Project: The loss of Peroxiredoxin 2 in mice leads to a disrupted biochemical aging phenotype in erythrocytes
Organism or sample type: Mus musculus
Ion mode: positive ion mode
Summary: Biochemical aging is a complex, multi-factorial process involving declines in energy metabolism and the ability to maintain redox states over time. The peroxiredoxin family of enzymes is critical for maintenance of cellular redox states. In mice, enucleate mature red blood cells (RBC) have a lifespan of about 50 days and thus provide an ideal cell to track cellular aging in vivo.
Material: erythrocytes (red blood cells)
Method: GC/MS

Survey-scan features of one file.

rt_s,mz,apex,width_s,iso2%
207,158.2,7.3e5,1,-
210,174.1,2.1e7,1,8
210,100.0,1.6e7,1,4
210,73.0,1.4e7,2,-
210,59.1,5.4e6,1,5
210,86.1,3.5e6,1,4
210,173.3,2.3e6,2,-
210,130.1,2.0e6,1,-
210,172.2,1.1e6,1,-
210,189.2,1.0e6,1,-
210,117.0,8.0e5,2,-
210,131.1,6.8e5,2,-
210,98.9,6.5e5,1,-
210,114.1,6.3e5,2,-
210,116.1,5.1e5,1,-
210,79.5,4.7e5,1,-
210,85.1,3.6e5,2,-
210,115.1,3.5e5,1,-
210,117.2,4.6e5,2,-
211,112.2,1.0e6,1,-
211,56.1,1.3e7,1,-
211,71.1,6.2e6,1,-
211,113.1,4.8e6,1,-
211,70.1,2.1e6,1,-
211,54.1,7.5e5,1,-
212,163.1,1.5e6,1,15
212,151.0,4.7e5,1,8
213,171.1,3.8e6,1,-
213,172.1,9.0e5,2,-
213,170.2,4.4e5,1,-
213,157.0,5.8e5,3,-
213,142.6,2.3e6,2,-
213,157.3,1.6e6,2,-
213,141.8,9.1e5,3,-
213,103.1,3.9e5,2,-
213,73.0,7.4e7,1,3
213,144.1,7.3e7,1,4
213,59.1,9.2e6,1,4
213,70.1,4.4e6,1,-
213,102.1,4.3e6,1,4
213,100.1,3.8e6,1,-
213,142.2,3.1e6,2,-
213,86.1,2.0e6,1,-
213,57.1,1.8e6,1,-
213,56.1,1.7e6,1,-
213,98.1,1.7e6,1,-
213,114.1,1.7e6,1,-
213,71.1,1.5e6,1,-
213,55.1,1.3e6,1,-
213,69.2,1.3e6,1,-
213,84.1,1.1e6,1,-
213,101.1,1.0e6,1,-
213,64.6,8.9e5,1,-
213,156.2,8.4e5,1,-
213,173.2,7.6e5,2,9
213,128.2,7.3e5,1,-
213,141.2,5.9e5,2,-
213,116.1,5.3e5,1,-
213,155.7,5.1e5,1,-
213,130.1,4.9e5,2,-
213,87.1,4.7e5,1,-
213,85.1,4.4e5,1,-
214,158.2,1.9e7,2,5
214,72.0,5.0e6,2,-
214,58.1,1.8e6,1,-
214,115.2,4.3e5,2,-
219,75.0,8.7e5,5,-
219,72.0,5.0e6,1,-
219,87.1,3.7e6,1,-
219,58.1,2.9e6,1,-
219,55.1,4.2e5,1,-
220,71.1,4.4e5,1,-
220,116.0,3.5e5,2,-
220,73.0,6.3e6,2,-
220,130.1,4.5e6,1,5
220,158.1,9.8e5,1,6
220,59.1,5.4e5,1,11
222,281.1,1.9e7,1,16
222,265.1,2.2e6,1,23
222,207.1,2.0e6,1,14
222,249.0,1.4e6,1,-
222,133.1,1.2e6,1,6
222,193.0,1.2e6,1,14
222,191.1,1.1e6,1,-
222,279.0,7.4e5,1,-
222,192.1,6.2e5,1,-
222,251.0,5.1e5,1,-
222,85.0,4.3e5,2,-
222,205.0,3.7e5,2,-
222,86.1,8.0e6,1,-
222,58.1,9.4e5,1,-
223,221.1,2.7e6,1,14
233,115.1,2.3e6,2,-
233,100.1,5.9e5,2,10
233,58.1,1.7e7,2,-
233,86.1,7.4e6,2,1
233,72.1,4.6e6,2,-
233,183.2,3.0e6,1,2
233,56.1,2.7e6,2,-
233,69.0,2.5e6,2,-
233,126.0,2.4e6,1,2
233,57.2,1.5e6,1,-
233,78.1,1.1e6,1,-
233,198.2,1.0e6,1,3
233,169.1,9.1e5,2,-
233,70.1,7.6e5,2,-
233,71.2,7.6e5,2,-
233,84.1,3.8e5,2,-
234,85.2,1.3e6,2,-
234,114.4,3.8e5,3,-
234,281.1,6.5e5,1,-
234,105.1,4.0e5,1,-
237,75.1,1.3e6,1,-
237,129.1,5.4e5,1,19
237,157.2,4.2e5,1,8
242,126.1,8.5e5,1,2
242,72.1,2.9e6,1,-
242,86.1,8.3e5,1,-
242,58.1,8.2e5,1,-
242,56.1,6.0e5,1,-
242,71.2,3.8e5,1,-
245,73.0,2.6e7,1,5
245,147.1,2.3e7,1,8
245,262.1,5.2e6,1,13
245,174.1,5.0e6,1,9
245,151.1,4.2e6,1,7
245,77.0,3.2e6,1,4
245,72.1,2.9e6,1,-
245,100.0,2.4e6,1,6
245,266.2,1.8e6,1,15
245,131.1,1.6e6,1,-
245,221.1,1.2e6,1,-
245,145.4,1.1e6,2,-
245,168.1,8.7e5,1,16
245,146.1,7.9e5,1,-
245,133.0,7.6e5,1,-
245,150.1,7.0e5,1,-
245,59.1,6.9e5,1,21
245,158.0,6.9e5,1,-
245,117.0,5.4e5,1,-
245,224.0,5.3e5,1,11
245,132.1,4.8e5,1,-
245,135.1,4.6e5,1,-
245,261.0,4.3e5,1,-
245,115.0,4.1e5,1,-
245,173.2,4.0e5,1,-
245,192.1,3.8e5,2,-
245,145.8,1.2e6,1,-
245,76.1,5.1e5,1,-
245,71.0,4.4e5,1,-
245,58.1,4.4e5,1,-
249,207.1,1.7e6,1,15
253,86.2,9.1e5,1,-
259,207.1,1.5e6,1,-
259,208.1,3.9e5,1,-
260,174.1,1.1e6,1,6
261,130.2,7.9e5,1,-
262,147.1,2.5e7,1,7
262,117.0,2.0e7,1,5
262,191.2,4.3e6,1,-
262,190.2,3.8e6,1,-
262,72.0,2.7e6,1,-
262,133.1,1.7e6,1,7
262,59.1,1.4e6,1,-
262,192.2,1.3e6,1,-
262,146.2,1.2e6,1,-
262,67.0,5.4e5,1,-
262,193.1,4.1e5,1,6
262,189.3,3.9e5,2,-
262,71.3,3.6e5,2,-
262,73.0,3.1e7,1,10
262,66.1,2.9e6,1,-
262,88.1,1.2e6,1,2
262,131.1,1.0e6,1,-
262,219.1,9.5e5,1,18
262,58.1,8.0e5,1,-
262,55.1,6.6e5,1,-
262,61.1,5.3e5,1,7
262,101.0,4.5e5,1,-
262,70.9,4.3e5,1,-
262,102.1,3.8e5,1,-
262,144.7,3.8e5,1,-
262,52.1,3.8e5,1,-
262,87.1,3.5e5,1,-
266,221.1,7.5e5,1,17
266,72.4,4.7e5,3,-
268,192.1,2.5e6,1,7
268,77.0,1.8e6,1,4
268,72.0,1.6e6,1,-
268,272.1,7.8e5,1,8
268,188.2,7.1e5,1,18
268,242.1,6.2e5,1,7
268,100.1,4.7e5,1,-
268,102.2,4.4e5,1,-
268,73.0,1.5e7,1,7
268,147.1,3.5e6,1,9
268,103.1,3.3e6,1,4
268,59.1,4.2e5,1,-
268,56.1,4.0e5,1,-
277,147.1,6.0e6,1,8
277,73.1,3.7e6,1,-
277,217.1,1.0e6,1,11
277,66.1,5.4e5,1,-
277,72.1,6.2e5,1,-
277,146.1,3.6e5,2,-
282,72.4,6.2e5,1,-
282,188.1,4.7e5,2,-
282,143.1,2.6e6,1,6
282,75.0,7.7e5,2,-
282,56.1,3.9e5,1,-
284,197.3,1.2e6,2,-
284,85.0,3.6e7,2,-
284,72.1,1.4e7,2,-
284,84.2,4.1e6,2,-
284,83.6,1.6e6,1,-
284,126.3,8.2e5,2,-
284,269.2,5.2e5,2,-
284,169.2,4.2e5,2,-
284,51.0,4.0e5,1,-
284,118.9,3.7e5,1,-
285,86.1,2.5e8,1,-
285,73.0,1.3e8,1,4
285,198.1,3.9e7,1,4
285,77.0,3.1e7,1,4
285,58.1,2.1e7,1,-
285,56.1,1.8e7,1,-
285,70.1,1.3e7,1,-
285,57.1,1.2e7,1,-
285,120.0,8.5e6,1,4
285,130.1,6.6e6,1,5
285,127.1,6.5e6,1,6
285,71.1,5.3e6,1,-
285,69.1,4.8e6,1,-
285,170.1,4.5e6,1,5
285,255.1,4.0e6,1,5
285,59.1,3.2e6,1,-
285,113.1,2.7e6,1,-
285,55.1,2.6e6,1,-
285,76.0,2.3e6,2,-
285,54.1,1.9e6,1,-
285,143.1,1.7e6,1,-
285,63.0,1.7e6,1,-
285,83.1,1.5e6,2,-
285,270.2,1.4e6,1,6
285,99.1,1.3e6,1,-
285,100.0,1.2e6,1,-
285,149.1,1.1e6,1,8
285,68.1,1.0e6,1,-
285,107.0,9.9e5,1,-
285,195.4,9.5e5,2,-
285,50.4,8.5e5,2,-
285,81.1,7.5e5,1,-
285,97.1,7.2e5,1,-
285,104.0,6.7e5,1,-
285,125.8,6.0e5,1,-
285,194.8,5.6e5,1,-
285,53.1,5.3e5,1,-
285,135.1,5.2e5,1,-
285,145.2,4.9e5,1,-
285,61.1,4.3e5,1,-
285,98.2,4.2e5,1,-
285,82.1,4.1e5,2,-
285,60.1,4.0e5,1,-
285,144.2,3.9e5,1,-
285,90.0,3.6e5,1,-
285,168.6,3.5e5,1,-
285,196.7,2.0e6,1,-
285,62.1,4.5e5,2,-
286,116.1,9.4e6,1,4
286,147.1,2.2e6,1,-
286,115.2,8.9e5,2,-
286,190.1,6.1e5,1,-
287,170.2,5.0e5,1,9
292,75.1,1.3e6,1,-
292,82.1,1.2e6,1,-
292,67.1,1.1e6,1,-
292,55.1,1.0e6,1,-
292,81.2,8.5e5,2,-
292,83.1,3.8e5,1,-
293,143.1,2.1e6,1,5
293,70.1,4.5e5,1,-
294,188.2,3.7e5,2,11
294,195.2,8.6e5,1,3
295,147.1,1.8e6,1,9
295,73.1,3.2e6,2,-
295,102.1,3.1e6,1,4
295,72.5,6.1e5,2,-
301,188.2,5.0e5,2,14
301,130.2,6.6e5,1,-
301,72.2,3.8e5,2,-
301,129.9,3.6e5,2,-
302,267.0,5.3e5,1,21
302,355.1,3.6e5,1,-
305,158.2,1.2e6,1,4
305,116.1,4.3e5,1,-
306,86.1,1.3e6,1,-
308,191.2,4.8e5,1,-
318,84.1,3.7e5,2,-
319,281.1,4.0e5,1,15
319,91.1,3.5e6,1,-
319,92.1,1.9e6,1,-
319,148.1,1.0e6,1,-
319,90.3,5.6e5,1,-
320,77.1,4.8e5,2,-
324,241.1,4.7e5,1,19
325,248.1,1.2e6,1,12
325,207.1,1.0e6,2,19
325,147.1,9.0e5,2,10
325,336.2,8.8e5,1,14
325,220.3,5.0e5,1,-
326,73.0,7.4e6,1,9
326,221.1,2.9e6,1,14
326,225.1,8.6e5,1,14
326,72.0,6.2e5,1,-
326,151.2,5.6e5,1,11
326,77.1,4.4e5,2,-
326,191.1,4.1e5,1,-
328,126.2,5.7e5,2,14
334,224.1,6.5e5,1,-
334,73.0,9.3e6,1,6
334,221.1,5.1e6,1,16
334,225.1,3.2e6,1,11
334,248.1,1.4e6,1,20
334,207.1,1.3e6,3,27
334,147.1,1.2e6,2,10
334,205.1,7.9e5,1,-
334,77.0,7.3e5,2,7
334,100.1,4.7e5,1,-
334,220.1,4.2e5,1,-
334,191.1,3.9e5,1,-
334,189.1,3.7e5,1,-
334,72.3,1.3e6,1,-
337,198.2,1.4e6,1,6
338,192.2,5.5e5,2,-
338,73.0,4.9e6,2,8
338,147.1,3.0e6,1,9
338,174.1,5.5e5,1,17
338,151.1,5.4e5,1,7
338,103.1,4.9e5,1,11
338,72.0,4.9e5,2,-
339,281.1,5.6e5,1,14
344,144.1,5.2e5,1,-
348,211.1,7.4e5,1,10
349,174.2,3.3e6,1,4
349,73.0,2.1e6,1,-
359,147.1,1.9e6,2,11
359,189.2,9.6e5,2,-
368,100.1,8.3e5,1,-
369,170.1,5.1e5,2,4
371,312.2,7.6e5,2,-
371,293.7,4.4e5,2,-
372,299.1,1.6e8,1,12
372,314.1,1.6e7,2,14
372,297.6,8.3e6,1,-
372,207.1,7.8e6,1,22
372,211.1,7.7e6,1,8
372,193.0,5.5e6,1,22
372,191.0,5.3e6,1,-
372,91.1,3.8e6,1,-
372,225.1,3.3e6,1,28
372,92.1,2.9e6,1,1
372,296.4,2.8e6,1,-
372,131.1,2.3e6,1,-
372,295.6,2.3e6,1,-
372,205.1,2.1e6,1,-
372,313.2,1.8e6,2,-
372,115.0,1.6e6,1,-
372,210.3,1.5e6,1,-
372,192.1,1.5e6,2,-
372,119.0,1.5e6,1,-
372,312.6,1.2e6,2,-
372,303.1,1.2e6,1,8
372,162.2,1.0e6,1,-
372,206.2,9.1e5,2,-
372,269.1,9.0e5,1,19
372,294.1,8.1e5,2,-
372,179.0,6.6e5,1,-
372,267.0,5.8e5,1,-
372,311.5,5.8e5,1,-
372,293.2,5.7e5,1,-
372,224.3,5.6e5,1,-
372,58.1,5.0e5,1,-
372,281.3,4.7e5,2,-
372,163.1,4.3e5,1,-
372,65.1,4.3e5,2,-
372,253.1,4.1e5,1,-
372,180.2,4.0e5,2,-
372,282.1,3.8e5,1,-
372,104.0,3.7e5,1,-
372,222.2,3.7e5,1,-
372,145.3,3.5e5,2,-
372,73.0,5.6e7,1,6
372,133.0,9.6e6,1,-
372,283.1,9.0e6,2,14
372,147.1,5.9e6,1,11
372,297.0,5.1e6,1,-
372,135.0,3.1e6,1,-
372,59.1,1.8e6,1,28
372,181.0,1.7e6,1,-
372,189.1,1.6e6,1,-
